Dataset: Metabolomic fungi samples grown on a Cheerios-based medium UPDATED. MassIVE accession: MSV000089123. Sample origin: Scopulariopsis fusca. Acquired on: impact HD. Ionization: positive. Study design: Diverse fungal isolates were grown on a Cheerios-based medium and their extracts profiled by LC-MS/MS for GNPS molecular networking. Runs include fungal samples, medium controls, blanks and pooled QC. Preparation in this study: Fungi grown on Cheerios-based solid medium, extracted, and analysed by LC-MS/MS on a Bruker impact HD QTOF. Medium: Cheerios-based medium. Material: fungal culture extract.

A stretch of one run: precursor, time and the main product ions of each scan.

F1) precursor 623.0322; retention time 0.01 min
623.0330[100]|540.0060[82]|477.9899[29]|558.0166[28]|475.9922[18]|393.9699[17]|541.0093[13]|455.9880[12]|413.9768[12]|415.9741[10]|331.9540[8]|351.9627[7]|289.9460[6]|457.9826[5]|290.9276[4]|353.9529[4]|559.0148[4]

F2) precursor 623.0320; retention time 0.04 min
623.0323[100]|540.0059[79]|477.9889[28]|558.0169[27]|393.9712[18]|475.9945[15]|455.9870[14]|415.9733[10]|541.0084[10]|413.9752[9]|331.9553[8]|289.9422[6]|457.9850[6]|351.9604[5]|559.0203[4]

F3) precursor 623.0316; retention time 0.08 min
623.0322[100]|540.0056[88]|477.9886[35]|558.0168[28]|455.9874[17]|475.9940[16]|393.9713[16]|415.9722[14]|413.9771[12]|541.0062[11]|331.9524[10]|351.9612[10]|457.9838[6]|289.9435[6]|478.9893[5]|559.0216[4]|353.9522[4]|391.9755[4]

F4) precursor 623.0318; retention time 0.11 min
623.0330[100]|540.0063[78]|477.9902[30]|558.0173[25]|475.9933[16]|455.9882[14]|393.9719[13]|413.9757[12]|541.0099[10]|415.9747[10]|331.9547[9]|351.9611[7]|289.9432[7]|457.9825[4]|353.9554[3]|329.9577[3]

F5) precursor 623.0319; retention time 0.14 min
623.0330[100]|540.0067[77]|477.9885[30]|558.0181[25]|393.9708[18]|475.9943[17]|455.9868[15]|413.9768[11]|415.9727[10]|331.9536[9]|541.0096[9]|457.9846[6]|289.9425[6]|351.9597[5]|291.9371[4]|373.9631[4]|353.9536[4]|478.9913[4]

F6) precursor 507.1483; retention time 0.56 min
265.0692[100]|267.1211[29]|266.0729[16]|295.1504[8]|269.1387[7]|267.0776[6]|337.1018[5]|209.0769[5]|198.7686[4]|267.1759[4]|225.1108[4]|223.0673[4]|268.1315[4]|265.1419[3]|263.1274[3]|178.0972[3]

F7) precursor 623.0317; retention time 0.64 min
623.0317[100]|540.0049[75]|477.9883[31]|558.0164[22]|475.9939[16]|455.9870[13]|393.9688[12]|541.0068[11]|415.9744[10]|413.9766[9]|331.9525[7]|351.9593[6]|478.9839[5]|353.9579[5]|291.9378[4]|289.9436[4]|457.9828[4]

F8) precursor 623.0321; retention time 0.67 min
623.0319[100]|540.0068[78]|558.0147[30]|477.9883[29]|393.9712[20]|475.9931[18]|455.9874[15]|415.9715[12]|541.0075[11]|413.9784[10]|331.9535[9]|351.9609[8]|289.9420[6]|373.9642[5]|478.9858[4]|291.9373[4]|559.0218[4]

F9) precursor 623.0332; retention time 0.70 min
623.0313[100]|540.0062[80]|477.9888[28]|558.0155[27]|475.9925[20]|455.9874[16]|393.9716[14]|541.0091[14]|415.9723[13]|413.9789[11]|351.9577[7]|331.9535[7]|289.9406[6]|457.9844[5]|290.9268[4]|333.9520[4]|478.9851[4]

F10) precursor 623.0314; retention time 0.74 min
623.0323[100]|540.0074[80]|477.9907[28]|558.0187[27]|455.9883[17]|475.9933[16]|393.9709[15]|541.0101[11]|413.9766[11]|331.9530[10]|415.9728[8]|457.9813[6]|351.9619[6]|478.9917[5]|289.9423[4]|291.9379[4]|395.9689[4]

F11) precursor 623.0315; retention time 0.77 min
623.0315[100]|540.0059[72]|558.0151[30]|477.9882[24]|455.9872[16]|475.9938[16]|393.9709[14]|541.0105[13]|415.9726[11]|413.9770[9]|331.9557[7]|351.9596[7]|125.9911[4]|289.9432[4]|559.0208[4]

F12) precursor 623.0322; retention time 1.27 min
623.0314[100]|540.0057[80]|477.9904[28]|558.0154[28]|475.9926[16]|455.9882[16]|393.9716[16]|541.0131[13]|331.9541[10]|415.9739[10]|413.9772[9]|457.9832[7]|289.9447[6]|351.9627[5]|287.9470[4]|333.9498[4]

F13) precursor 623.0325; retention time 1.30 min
623.0323[100]|540.0058[76]|477.9899[30]|558.0172[26]|475.9939[17]|393.9704[14]|455.9884[13]|541.0110[13]|413.9757[12]|415.9742[12]|331.9539[6]|351.9618[6]|353.9525[4]|478.9870[4]|559.0220[4]

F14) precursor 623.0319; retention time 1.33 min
623.0320[100]|540.0060[84]|477.9893[30]|558.0161[27]|393.9692[16]|475.9933[15]|455.9869[14]|331.9540[10]|413.9762[10]|541.0089[10]|415.9729[8]|351.9585[6]|457.9823[5]|289.9440[5]|125.9918[4]|373.9645[4]|478.9915[4]|395.9677[4]

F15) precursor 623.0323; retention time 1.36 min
623.0330[100]|540.0060[76]|477.9895[29]|558.0172[26]|475.9946[20]|393.9711[19]|455.9878[14]|331.9552[9]|413.9742[9]|541.0090[8]|415.9753[8]|351.9604[8]|457.9810[6]|289.9416[6]|287.9497[4]|559.0218[4]|478.9935[4]|353.9586[4]

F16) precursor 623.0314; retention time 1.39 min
623.0316[100]|540.0060[83]|477.9885[32]|558.0175[24]|475.9944[19]|455.9873[17]|393.9716[16]|541.0100[13]|413.9775[12]|415.9724[11]|331.9549[10]|351.9569[7]|289.9427[5]|559.0148[4]|457.9854[4]|478.9844[4]|125.9920[4]

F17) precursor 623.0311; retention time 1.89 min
623.0319[100]|540.0057[73]|477.9893[30]|558.0177[24]|393.9707[17]|475.9920[16]|455.9876[12]|415.9741[12]|541.0049[10]|413.9757[9]|331.9538[7]|351.9604[6]|289.9429[5]|353.9553[4]|457.9838[4]|559.0143[4]|395.9705[4]

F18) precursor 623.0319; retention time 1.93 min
623.0323[100]|540.0055[88]|477.9885[32]|558.0152[29]|393.9715[16]|455.9892[15]|475.9943[15]|415.9709[11]|541.0077[10]|413.9768[10]|331.9528[8]|351.9612[5]|289.9453[5]|457.9850[5]|125.9924[5]|291.9380[4]|290.9273[4]|269.9348[4]

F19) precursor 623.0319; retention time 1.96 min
623.0323[100]|540.0064[70]|477.9887[27]|558.0156[27]|393.9694[17]|475.9940[16]|455.9897[14]|415.9721[12]|541.0054[10]|413.9772[8]|331.9547[7]|351.9589[6]|478.9849[4]|289.9416[4]

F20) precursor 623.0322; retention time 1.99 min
623.0313[100]|540.0060[78]|477.9892[29]|558.0151[28]|475.9937[14]|455.9853[13]|393.9700[12]|413.9771[9]|415.9725[9]|541.0084[8]|331.9520[8]|289.9442[6]|351.9612[5]|457.9833[5]|269.9363[5]|353.9519[4]|559.0165[4]

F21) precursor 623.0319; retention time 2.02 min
623.0326[100]|540.0049[77]|477.9886[28]|558.0165[26]|455.9870[17]|475.9951[16]|393.9719[14]|541.0089[12]|413.9764[11]|415.9753[10]|331.9543[9]|289.9451[6]|457.9836[4]|351.9616[4]

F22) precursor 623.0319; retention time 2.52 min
623.0318[100]|540.0054[86]|477.9897[31]|558.0174[25]|393.9705[17]|475.9913[16]|455.9872[14]|541.0090[12]|415.9738[11]|413.9785[9]|457.9837[7]|331.9519[7]|351.9603[6]|289.9450[5]|559.0155[4]|478.9891[4]|373.9630[4]

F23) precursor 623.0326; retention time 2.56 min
623.0312[100]|540.0071[81]|477.9905[34]|558.0170[29]|393.9703[16]|475.9945[16]|415.9723[12]|455.9875[11]|541.0083[11]|413.9763[10]|331.9529[7]|351.9597[7]|289.9419[5]|329.9582[4]|269.9399[4]|457.9867[4]

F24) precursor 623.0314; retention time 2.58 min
623.0316[100]|540.0059[85]|477.9907[32]|558.0159[29]|393.9722[20]|455.9895[15]|475.9940[13]|413.9770[11]|541.0104[9]|415.9716[9]|331.9541[7]|351.9641[6]|457.9843[6]|353.9568[5]|289.9441[4]|559.0186[4]|373.9615[4]|478.9903[4]

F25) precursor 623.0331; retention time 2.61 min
623.0317[100]|540.0065[80]|477.9897[32]|558.0174[31]|393.9719[19]|475.9930[18]|455.9868[16]|541.0112[13]|413.9781[12]|415.9726[10]|331.9537[9]|289.9420[6]|351.9627[6]|559.0186[5]|457.9837[4]|269.9373[4]

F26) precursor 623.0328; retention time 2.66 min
623.0320[100]|540.0057[80]|477.9897[31]|558.0161[23]|455.9875[16]|393.9714[15]|475.9899[14]|415.9714[11]|541.0106[9]|413.9774[9]|331.9543[8]|351.9585[6]|289.9448[5]|457.9869[4]|329.9610[4]

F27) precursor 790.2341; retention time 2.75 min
387.1096[100]|409.0894[21]|369.0949[12]|388.1156[12]|389.1180[8]|351.0954[3]|370.0992[3]|403.1866[3]|427.1021[3]|283.1168[2]

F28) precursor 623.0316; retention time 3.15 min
623.0330[100]|540.0060[79]|558.0169[27]|477.9894[25]|393.9695[15]|475.9944[14]|455.9878[13]|415.9709[11]|331.9550[9]|413.9787[9]|541.0087[7]|351.9618[7]|373.9698[4]|457.9829[4]|289.9406[4]|559.0186[4]

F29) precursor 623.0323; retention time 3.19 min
623.0316[100]|540.0066[77]|558.0183[25]|477.9880[24]|475.9936[18]|393.9700[15]|455.9857[12]|415.9712[10]|413.9790[10]|541.0097[8]|331.9537[8]|351.9599[6]|289.9431[5]|457.9820[4]|559.0168[4]|329.9597[4]

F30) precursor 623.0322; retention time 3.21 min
623.0320[100]|540.0054[82]|477.9901[32]|558.0172[27]|393.9716[18]|455.9857[15]|475.9931[14]|331.9528[10]|413.9774[9]|541.0087[9]|415.9720[8]|351.9608[5]|289.9450[4]|457.9834[4]|333.9511[4]|290.9275[4]

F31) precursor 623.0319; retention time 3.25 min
623.0311[100]|540.0061[88]|477.9904[30]|558.0164[26]|475.9929[18]|455.9865[18]|393.9702[15]|541.0084[11]|413.9766[10]|415.9742[9]|331.9543[8]|289.9438[7]|457.9843[5]|351.9617[5]|329.9589[5]|353.9545[5]

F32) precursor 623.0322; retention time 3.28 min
623.0323[100]|540.0063[81]|477.9888[31]|558.0165[27]|455.9897[18]|475.9927[17]|393.9714[15]|415.9715[10]|541.0108[9]|413.9753[9]|331.9579[7]|351.9592[5]|353.9583[5]|478.9900[4]|289.9436[4]|559.0179[4]

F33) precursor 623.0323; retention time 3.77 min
623.0323[100]|540.0061[76]|477.9892[28]|558.0188[26]|455.9874[18]|475.9954[17]|393.9706[14]|413.9753[13]|415.9731[11]|541.0074[11]|331.9565[7]|351.9594[5]|289.9449[4]|125.9913[4]|291.9387[4]|457.9887[4]|395.9690[4]

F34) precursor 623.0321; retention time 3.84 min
623.0317[100]|540.0069[86]|558.0150[27]|477.9901[24]|475.9940[16]|393.9727[15]|455.9866[12]|415.9736[11]|413.9794[11]|541.0065[8]|331.9553[8]|351.9602[7]|289.9438[7]|457.9836[4]|478.9893[4]|352.9464[4]

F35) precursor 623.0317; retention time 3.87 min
623.0313[100]|540.0076[77]|558.0164[29]|477.9900[27]|475.9929[16]|393.9720[14]|455.9896[13]|541.0101[12]|413.9773[11]|415.9737[8]|331.9523[8]|351.9608[7]|125.9902[4]|457.9838[4]|290.9307[4]

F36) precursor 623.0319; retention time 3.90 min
623.0323[100]|540.0065[82]|477.9896[34]|558.0172[24]|475.9952[18]|393.9706[17]|455.9859[12]|541.0088[9]|413.9774[9]|331.9535[7]|457.9817[6]|415.9722[6]|351.9610[5]|289.9425[5]|353.9543[4]

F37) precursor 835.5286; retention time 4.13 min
451.2923[100]|452.2933[27]|296.1959[19]|324.1933[16]|100.1115[11]|453.2986[7]|169.0850[4]|297.1999[4]|325.1922[4]|72.0806[4]|197.0795[3]|209.0780[3]|271.1162[3]|123.0800[3]|381.1884[3]|383.2679[3]|255.1220[2]|225.1241[2]

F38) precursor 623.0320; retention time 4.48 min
623.0322[100]|540.0068[79]|477.9883[31]|558.0167[26]|475.9945[17]|393.9716[14]|541.0117[12]|455.9879[11]|331.9547[10]|415.9704[10]|413.9768[9]|289.9434[7]|351.9619[6]|457.9789[5]|353.9514[4]|245.9333[4]

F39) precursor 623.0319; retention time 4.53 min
623.0309[100]|540.0066[83]|477.9890[36]|558.0153[25]|475.9944[18]|393.9709[16]|413.9763[12]|415.9710[11]|455.9854[11]|541.0097[10]|331.9547[9]|353.9543[6]|351.9618[5]|289.9424[4]|477.0016[4]|457.9816[4]|287.9498[4]|559.0123[4]

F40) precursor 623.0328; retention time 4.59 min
623.0321[100]|540.0060[78]|558.0152[31]|477.9886[31]|475.9931[18]|393.9701[15]|413.9795[11]|455.9885[10]|541.0127[10]|415.9723[9]|289.9417[7]|351.9616[7]|331.9555[7]|353.9572[5]|478.9892[5]|457.9830[5]|329.9630[4]

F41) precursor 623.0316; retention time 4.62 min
623.0323[100]|540.0064[82]|477.9885[29]|558.0147[27]|455.9871[16]|475.9933[16]|393.9707[14]|413.9774[11]|541.0089[10]|415.9754[9]|331.9507[8]|351.9580[6]|123.0419[6]|457.9822[6]|291.9399[5]|289.9460[5]

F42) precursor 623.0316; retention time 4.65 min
623.0313[100]|540.0060[84]|477.9890[25]|558.0164[24]|475.9941[19]|455.9866[16]|393.9696[13]|413.9796[11]|541.0091[10]|415.9726[9]|331.9546[7]|289.9427[6]|457.9841[5]|351.9607[4]|353.9543[4]|478.9824[4]|333.9498[4]|181.0824[4]

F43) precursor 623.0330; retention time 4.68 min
623.0318[100]|540.0071[91]|477.9900[37]|558.0176[31]|475.9942[20]|393.9744[16]|455.9866[15]|415.9773[14]|331.9543[10]|413.9761[10]|541.0121[8]|351.9588[6]|457.9843[5]|478.9891[4]|287.9468[4]|123.0430[4]|559.0155[4]|291.9406[4]

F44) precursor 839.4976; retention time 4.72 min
839.4994[100]|97.0658[2]|181.0834[2]|123.0431[2]|197.0811[1]|423.1954[1]|515.2678[1]|339.1391[1]|645.3938[1]|195.0607[1]|256.1629[1]|235.1348[1]|207.1037[1]|237.1450[1]|427.2239[1]|439.2395[1]|253.1013[1]|359.1754[1]

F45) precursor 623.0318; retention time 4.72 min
623.0320[100]|540.0052[80]|477.9898[28]|558.0159[27]|475.9942[21]|393.9734[18]|455.9873[14]|413.9764[14]|415.9730[14]|541.0107[10]|331.9540[8]|351.9608[7]|457.9829[5]|478.9832[5]|290.9260[4]

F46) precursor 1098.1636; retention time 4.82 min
381.2127[100]|993.5800[53]|837.4886[35]|254.1514[26]|382.2172[26]|296.1579[25]|994.5789[25]|457.2808[18]|995.5792[15]|738.4114[15]|838.4894[15]|974.6207[15]|705.4456[14]|613.3708[12]|978.6385[11]|909.5247[11]|908.5327[11]|297.1625[11]

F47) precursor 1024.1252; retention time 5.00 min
381.2137[100]|296.1621[35]|254.1505[29]|993.5730[28]|837.4866[22]|382.2180[19]|994.5809[18]|457.2815[17]|738.4192[14]|964.6185[13]|908.5285[11]|826.5366[10]|838.4924[10]|497.3051[9]|613.3718[9]|851.5320[8]|639.3424[7]|557.3636[7]

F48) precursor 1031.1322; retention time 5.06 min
381.2132[100]|296.1619[41]|254.1498[36]|993.5812[35]|837.4826[26]|457.2802[25]|123.0809[21]|738.4238[20]|908.5311[19]|994.5688[19]|978.6396[18]|382.2136[15]|838.4945[14]|613.3715[14]|528.3161[12]|639.3462[10]|840.5530[10]|638.4225[9]

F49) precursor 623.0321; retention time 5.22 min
623.0322[100]|540.0055[70]|477.9900[30]|558.0172[29]|475.9954[15]|393.9731[15]|455.9853[15]|415.9712[11]|331.9539[7]|541.0079[7]|413.9756[7]|351.9628[5]|478.9930[5]|457.9850[4]|289.9452[4]|123.0422[4]|291.9387[4]|137.0575[3]

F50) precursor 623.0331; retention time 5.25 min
623.0322[100]|540.0038[72]|558.0177[27]|477.9873[26]|475.9933[16]|415.9728[14]|393.9713[13]|455.9890[12]|541.0103[11]|413.9739[8]|351.9597[7]|331.9545[6]|478.9845[4]|457.9830[4]|289.9412[4]|169.0883[4]|476.9969[4]

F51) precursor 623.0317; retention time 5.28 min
623.0308[100]|540.0069[84]|477.9895[32]|558.0157[28]|455.9868[19]|415.9733[17]|393.9705[15]|475.9957[14]|413.9758[14]|541.0091[13]|331.9532[8]|123.0425[6]|289.9433[5]|351.9591[5]|353.9546[4]

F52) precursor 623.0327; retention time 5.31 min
623.0333[100]|540.0062[80]|477.9888[35]|558.0184[28]|475.9932[18]|393.9728[18]|415.9723[13]|455.9887[12]|541.0069[10]|331.9539[9]|413.9762[9]|351.9575[5]|123.0416[5]|289.9398[4]|137.0605[4]|457.9930[4]|287.9520[4]|137.0950[4]

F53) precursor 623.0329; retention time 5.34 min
623.0320[100]|540.0060[76]|477.9872[30]|558.0174[26]|393.9692[16]|455.9888[16]|475.9940[14]|541.0118[11]|415.9724[10]|331.9548[9]|413.9779[7]|289.9432[6]|457.9815[6]|559.0231[5]|351.9595[5]|123.0424[5]|476.9938[4]|123.0801[4]

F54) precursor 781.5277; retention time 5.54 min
184.0739[100]|781.5297[30]|123.0807[5]|237.1060[5]|181.0828[5]|123.0417[4]|255.1194[4]|265.1088[4]|295.1487[3]|385.1884[3]|365.1912[3]|209.0807[3]|111.0820[3]|207.0645[3]|137.0563[3]|251.1247[3]|195.0991[3]|453.1980[3]

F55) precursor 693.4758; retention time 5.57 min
693.4773[100]|181.0833[12]|237.1099[12]|137.0578[11]|97.0648[11]|123.0414[11]|123.0796[9]|209.0788[9]|139.0748[8]|113.0609[8]|115.0775[8]|193.0841[8]|197.0820[8]|329.1531[7]|337.1665[7]|125.0209[6]|423.2053[6]|223.0973[6]

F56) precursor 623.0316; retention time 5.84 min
623.0304[100]|540.0047[73]|477.9916[25]|558.0161[25]|475.9947[14]|455.9863[14]|393.9691[13]|415.9715[10]|541.0071[7]|331.9529[7]|413.9781[7]|351.9594[6]|123.0405[5]|123.0807[5]|373.9641[5]|181.0867[5]|289.9461[5]|620.4427[4]

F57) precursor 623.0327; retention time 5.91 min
623.0320[100]|540.0065[77]|477.9897[33]|558.0161[24]|455.9867[11]|415.9680[10]|475.9942[10]|393.9696[9]|413.9752[8]|541.0062[8]|123.0810[6]|331.9550[6]|123.0418[6]|353.9564[6]|351.9594[5]|478.9928[4]|542.0153[4]|289.9446[4]

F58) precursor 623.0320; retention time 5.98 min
623.0325[100]|540.0060[75]|477.9889[30]|558.0163[24]|455.9854[15]|393.9675[12]|475.9928[11]|413.9787[9]|415.9721[9]|331.9564[7]|541.0141[6]|559.0286[6]|123.0411[5]|351.9658[5]|197.0786[5]|289.9435[4]|291.9388[4]|269.9415[4]

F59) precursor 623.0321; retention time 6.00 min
623.0327[100]|540.0042[78]|558.0167[27]|477.9886[22]|475.9907[16]|393.9697[13]|455.9892[12]|415.9732[11]|541.0049[10]|457.9821[9]|413.9782[9]|331.9518[7]|351.9629[7]|179.1070[4]|267.1238[4]|193.0847[4]|279.1201[4]|209.0788[4]

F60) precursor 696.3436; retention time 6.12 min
581.2441[100]|637.3049[63]|659.2815[45]|209.0794[43]|123.0421[38]|525.1790[30]|223.0953[26]|295.1489[25]|193.0824[24]|181.0814[24]|638.3049[24]|123.0809[22]|137.0575[21]|369.1909[21]|211.0942[21]|337.1667[20]|255.1199[20]|329.1526[20]

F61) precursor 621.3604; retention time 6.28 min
621.3608[100]|540.0049[43]|477.9903[20]|558.0159[14]|619.4413[8]|475.9938[7]|521.3107[7]|455.9887[7]|393.9693[6]|413.9765[6]|519.2935[5]|331.9525[5]|415.9749[4]|541.0110[4]|123.0817[3]|351.9611[3]|137.0587[3]|123.0403[3]

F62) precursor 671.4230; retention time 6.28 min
671.4268[100]|360.2164[60]|407.2409[56]|123.0423[21]|137.0588[21]|408.2481[17]|295.1539[16]|329.1596[14]|209.0789[13]|197.0774[12]|123.0799[12]|181.0822[12]|361.2185[12]|223.0955[11]|253.1436[11]|381.1897[10]|353.1567[10]|255.1221[10]

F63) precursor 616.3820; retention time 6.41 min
616.3822[100]|562.3372[26]|137.0591[23]|329.1558[22]|123.0419[21]|181.0835[20]|197.0794[14]|313.1591[14]|183.0623[11]|209.0796[11]|267.1164[11]|195.1001[11]|279.1237[11]|369.1839[11]|295.1523[10]|193.0834[10]|237.1100[9]|123.0804[9]

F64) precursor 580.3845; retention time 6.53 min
580.3852[100]|302.1751[31]|404.2455[29]|478.3168[26]|330.1720[20]|362.2312[18]|348.1819[12]|524.3224[11]|376.2478[9]|422.2577[8]|405.2489[7]|228.1003[7]|479.3158[6]|202.1259[6]|123.0421[6]|274.1082[5]|303.1786[5]|246.1111[5]

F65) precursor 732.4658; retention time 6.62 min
732.4660[100]|730.4493[8]|676.4036[5]|677.4067[2]|137.0570[1]|209.0796[1]|602.3318[1]|123.0414[1]|385.1830[1]|620.3395[1]|255.1198[1]|181.0839[1]|123.0798[1]|197.0784[1]

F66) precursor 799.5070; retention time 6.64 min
799.5056[100]|184.0725[49]|578.3539[48]|123.0426[31]|251.1250[29]|181.0856[27]|385.1843[24]|209.0791[24]|488.2990[24]|253.1428[22]|652.4240[22]|504.2777[21]|577.3368[21]|381.1890[20]|407.2438[19]|253.1050[19]|651.4208[19]|309.1327[18]

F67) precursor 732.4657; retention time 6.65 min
732.4658[100]|730.4507[21]|676.4029[6]|677.4054[2]|674.3860[1]|602.3306[1]|675.3896[1]

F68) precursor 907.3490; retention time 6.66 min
907.3497[100]|651.4054[8]|209.0787[5]|455.2244[3]|255.1217[3]|137.0562[3]|179.0707[2]|407.2451[2]|181.0840[2]|341.1596[2]|652.4062[2]|517.2469[2]|223.1340[2]|197.0771[2]|886.3471[2]|239.0885[2]|649.3999[2]|653.4146[2]

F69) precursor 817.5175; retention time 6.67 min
817.5186[100]|123.0418[12]|255.1214[8]|209.0790[6]|761.4584[5]|197.0792[5]|181.0846[4]|253.1059[4]|253.1434[4]|195.1001[4]|237.1078[4]|137.0591[4]|443.2242[4]|295.1475[3]|441.2006[3]|269.1345[3]|283.1150[3]|251.1281[3]

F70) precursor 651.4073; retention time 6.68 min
651.4078[100]|649.3927[44]|595.3437[8]|181.0825[5]|237.1114[4]|267.1220[4]|123.0430[4]|255.1243[3]|123.0788[3]|137.0573[3]|381.1864[3]|221.1159[3]|277.1469[3]|593.3284[3]|99.0445[3]|223.0931[3]|596.3510[3]|279.1568[3]

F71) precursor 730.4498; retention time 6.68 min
730.4496[100]|123.0423[17]|137.0574[12]|295.1539[12]|329.1574[11]|674.3890[10]|385.1837[9]|255.1228[9]|181.0833[9]|195.0999[9]|197.0787[8]|237.1099[8]|676.4008[8]|387.2025[7]|369.1879[7]|184.0739[7]|183.0603[6]|279.1586[6]

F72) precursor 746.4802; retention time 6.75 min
746.4795[100]|744.4657[49]|123.0410[6]|690.4175[5]|255.1179[4]|137.0567[4]|353.1562[3]|329.1575[3]|209.0784[3]|385.1845[3]|179.0680[3]|237.1108[2]|387.2028[2]|195.0983[2]|181.0835[2]|355.1711[2]|688.4049[2]|603.5326[2]

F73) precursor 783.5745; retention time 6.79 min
393.2985[100]|413.2677[61]|184.0736[56]|394.3027[21]|414.2727[17]|391.2859[8]|301.1435[8]|123.0420[7]|397.1856[5]|223.0937[5]|185.0765[5]|393.1889[5]|137.0593[4]|395.1736[4]|193.0849[4]|209.0803[4]|237.1118[4]|255.1190[4]

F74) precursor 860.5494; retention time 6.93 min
860.5488[100]|858.5357[7]|804.4866[3]|805.4848[1]|181.0816[1]|123.0425[1]|137.0569[1]
